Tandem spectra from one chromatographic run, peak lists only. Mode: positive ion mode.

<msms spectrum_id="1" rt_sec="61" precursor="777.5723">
<masses>226.9517 239.2398 313.2739 397.2977 476.3263 497.3065 498.3160 499.3150 500.3060 521.3077 549.3403 644.4544 774.8832 775.5637</masses>
<heights>9 15 17 8 9 100 17 16 11 43 9 10 10 28</heights>
</msms>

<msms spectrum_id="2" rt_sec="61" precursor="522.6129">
<masses>226.9422 267.1692 270.3280 271.3192 285.8185 288.9118 322.7949 374.8955 444.8074 456.1855 478.1623 479.7475 520.4387 520.9427</masses>
<heights>52 52 54 100 57 58 52 51 51 53 62 53 64 51</heights>
</msms>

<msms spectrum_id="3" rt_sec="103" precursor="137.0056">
<masses>90.9921 95.0336 97.9950 98.9925 106.9995 113.9647 115.0357 116.0051 116.0710 117.0055 124.9926 125.0099 133.9821 134.9767</masses>
<heights>7 6 23 6 60 5 6 100 6 13 6 11 7 10</heights>
</msms>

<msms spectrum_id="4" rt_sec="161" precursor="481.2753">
<masses>164.7957 227.1307 243.8996 321.8726 325.9230 349.1900 360.9107 394.3476 395.8625 396.0764 401.7239 413.3047 453.9392 459.1135</masses>
<heights>86 100 74 76 95 93 79 93 83 72 72 90 78 78</heights>
</msms>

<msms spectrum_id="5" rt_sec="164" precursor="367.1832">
<masses>78.9838 133.9801 136.9731 159.0430 189.0891 191.0777 196.0666 215.1153 229.0814 261.1284 288.9250 289.1787 326.0166 365.1919</masses>
<heights>33 39 33 45 32 32 36 32 39 100 35 32 35 93</heights>
</msms>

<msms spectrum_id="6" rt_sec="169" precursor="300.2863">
<masses>140.1441 162.9729 213.0825 223.1300 234.0778 247.2395 255.0887 257.9769 263.7341 270.1337 275.9900 282.1563 293.1364 298.1125</masses>
<heights>100 80 45 77 45 44 45 66 45 53 64 51 55 44</heights>
</msms>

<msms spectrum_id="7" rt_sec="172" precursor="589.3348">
<masses>163.0633 176.0477 275.0727 277.0901 315.0195 342.1904 347.6711 350.1913 363.9531 472.0549 535.5959 555.3095 586.9982 587.3027</masses>
<heights>18 18 29 36 23 21 19 23 24 20 19 19 20 100</heights>
</msms>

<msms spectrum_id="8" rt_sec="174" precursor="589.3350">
<masses>133.0877 139.0810 158.9675 168.1048 173.1316 248.0408 327.2353 337.2093 349.1782 454.9188 510.1252 571.3109 587.3080 587.5229</masses>
<heights>41 59 39 54 42 39 47 41 87 42 43 41 100 43</heights>
</msms>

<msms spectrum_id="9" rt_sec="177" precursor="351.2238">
<masses>173.0609 177.1210 178.0545 179.0676 192.9055 207.1495 237.1503 276.1284 299.9944 303.1841 331.1164 331.1454 333.1654 349.0884</masses>
<heights>100 72 100 72 75 82 88 89 77 75 88 75 74 81</heights>
</msms>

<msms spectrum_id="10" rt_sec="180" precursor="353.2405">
<masses>79.0563 121.1047 170.1077 179.9661 192.1435 211.1294 217.1042 247.0484 252.0844 275.0846 276.1153 297.2538 350.8167 351.2147</masses>
<heights>17 18 19 20 19 18 17 16 18 20 18 17 16 100</heights>
</msms>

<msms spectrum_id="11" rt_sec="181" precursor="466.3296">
<masses>209.1309 211.1479 241.1952 319.2378 337.2522 338.2574 394.2844 412.2854 413.2867 414.2946 430.2955 431.3000 448.3034 449.3079</masses>
<heights>8 6 6 9 26 8 6 100 34 8 61 25 25 8</heights>
</msms>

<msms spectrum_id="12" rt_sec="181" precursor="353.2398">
<masses>105.0683 112.0841 145.0219 161.9952 172.0703 181.0201 195.9940 221.0392 226.0464 254.9932 276.1320 314.3027 315.1885 351.2111</masses>
<heights>38 36 32 36 41 34 39 30 40 43 38 34 39 100</heights>
</msms>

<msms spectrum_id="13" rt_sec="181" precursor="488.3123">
<masses>131.0890 136.9701 173.1369 180.2012 213.0741 217.1102 224.0553 235.1384 274.1087 373.1131 455.1974 457.2139 459.3055 470.2811</masses>
<heights>76 63 81 63 68 68 68 87 67 73 64 76 65 100</heights>
</msms>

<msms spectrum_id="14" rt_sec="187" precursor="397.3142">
<masses>125.0608 155.0728 162.9768 243.0520 249.2365 267.1589 289.1210 293.0899 297.1270 301.0951 312.3759 319.1864 373.2092 395.2768</masses>
<heights>89 95 80 80 83 100 77 82 82 76 95 77 89 79</heights>
</msms>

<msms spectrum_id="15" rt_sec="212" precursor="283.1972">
<masses>95.0488 109.1099 143.1033 205.1307 205.2000 236.9165 237.9928 238.0788 240.9798 241.2518 241.9941 243.0415 243.0850 275.2749</masses>
<heights>63 65 62 100 65 63 64 71 95 64 74 67 63 72</heights>
</msms>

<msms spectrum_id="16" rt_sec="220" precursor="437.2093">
<masses>123.0344 197.9702 285.3288 298.2653 310.2150 341.9200 359.2133 360.1832 394.2150 413.0759 416.2649 435.2164</masses>
<heights>58 63 73 100 71 69 85 61 90 79 61 56</heights>
</msms>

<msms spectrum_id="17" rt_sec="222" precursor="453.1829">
<masses>160.0419 178.0588 219.0660 247.1502 312.0997 334.2796 359.8772 378.1817 393.1843 393.6816 417.1746 424.2225 451.2524 451.2996</masses>
<heights>66 71 56 63 61 59 56 57 58 58 70 100 57 57</heights>
</msms>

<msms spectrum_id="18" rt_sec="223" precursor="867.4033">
<masses>226.9464 257.1091 387.8952 437.1932 453.1660 454.1722 455.1678 455.2134 591.7767 603.6764 663.8180 702.8215 774.8407 830.7684</masses>
<heights>8 9 11 11 100 45 8 9 10 10 9 9 9 9</heights>
</msms>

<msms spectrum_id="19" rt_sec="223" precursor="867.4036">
<masses>166.1103 226.9541 278.2141 288.9129 322.8853 333.0293 360.8065 437.1927 453.1658 454.1680 454.3224 455.1624 600.2686 611.7705</masses>
<heights>8 6 7 7 6 7 6 14 100 43 6 18 6 8</heights>
</msms>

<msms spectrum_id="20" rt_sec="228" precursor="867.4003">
<masses>453.1674 454.1675 455.1646</masses>
<heights>100 30 19</heights>
</msms>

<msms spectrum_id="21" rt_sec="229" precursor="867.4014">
<masses>99.8909 294.9817 437.1956 438.2058 453.1663 453.2991 454.1702 455.1695 456.1689 457.1639 695.7751</masses>
<heights>4 4 6 5 100 5 35 15 7 5 4</heights>
</msms>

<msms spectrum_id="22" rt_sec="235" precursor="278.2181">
<masses>120.9420 140.1406 158.0647 162.9719 163.0367 183.0722 213.0233 221.1591 225.9522 237.9616 239.0597 245.2362 249.2097 258.0799</masses>
<heights>69 63 92 67 66 66 83 63 59 78 100 63 69 64</heights>
</msms>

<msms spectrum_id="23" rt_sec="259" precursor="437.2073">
<masses>204.8896 209.1614 214.1086 218.0986 273.8836 273.9561 311.1590 337.1207 373.1369 375.1555 375.9537 396.1501 398.7764 435.2255</masses>
<heights>86 71 100 73 71 73 94 73 74 76 76 83 73 94</heights>
</msms>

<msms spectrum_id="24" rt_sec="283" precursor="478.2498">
<masses>258.9121 276.9380 330.2176 371.8899 391.3521 397.8823 405.1552 410.0645 410.1693 413.0033 428.1702 433.1476 475.8470 476.3030</masses>
<heights>68 62 58 66 72 59 62 67 66 61 83 100 59 70</heights>
</msms>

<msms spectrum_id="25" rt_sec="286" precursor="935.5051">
<masses>226.9556 237.1399 357.1503 478.2332 478.3008 479.2357 480.2301 481.2289 482.2344</masses>
<heights>7 5 4 100 8 26 47 19 4</heights>
</msms>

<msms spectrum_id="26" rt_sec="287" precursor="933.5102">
<masses>290.2503 373.7605 468.1424 475.4079 478.1365 478.2338 479.2350 480.2301 481.2358 855.8698 872.6180</masses>
<heights>5 4 5 6 7 100 30 33 18 4 4</heights>
</msms>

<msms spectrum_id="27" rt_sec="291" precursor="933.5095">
<masses>478.2338 479.2378 480.2314 481.2330</masses>
<heights>100 24 27 7</heights>
</msms>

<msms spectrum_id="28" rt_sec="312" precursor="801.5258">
<masses>226.9580 307.9512 345.1501 438.8393 478.2498 504.2292 558.7667 583.0712 643.8470 658.4913 728.7473 744.9771 797.5204 797.6215</masses>
<heights>81 78 81 78 80 100 81 89 93 80 81 80 81 98</heights>
</msms>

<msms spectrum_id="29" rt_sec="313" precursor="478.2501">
<masses>133.0871 171.9183 187.0273 204.0443 367.0972 384.1190 387.8996 411.2703 412.2434 422.2874 428.1758 454.7259 455.2225 464.9112</masses>
<heights>62 75 62 67 68 75 64 68 74 64 100 64 68 67</heights>
</msms>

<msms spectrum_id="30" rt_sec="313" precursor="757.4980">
<masses>218.1954 303.1482 359.2249 377.1272 418.8757 428.8430 437.1783 456.8203 478.2351 501.8646 570.7221 609.7943 625.1572 664.2906</masses>
<heights>87 81 81 74 70 70 70 70 85 74 91 85 70 100</heights>
</msms>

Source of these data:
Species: Cyanobacteria
Acquired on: maXis
Preparation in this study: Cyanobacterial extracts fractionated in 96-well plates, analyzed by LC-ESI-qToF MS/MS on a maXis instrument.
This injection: method: LC-ESI-qToF MS/MS, maXis
Dataset: Cyanobacteria
Accession: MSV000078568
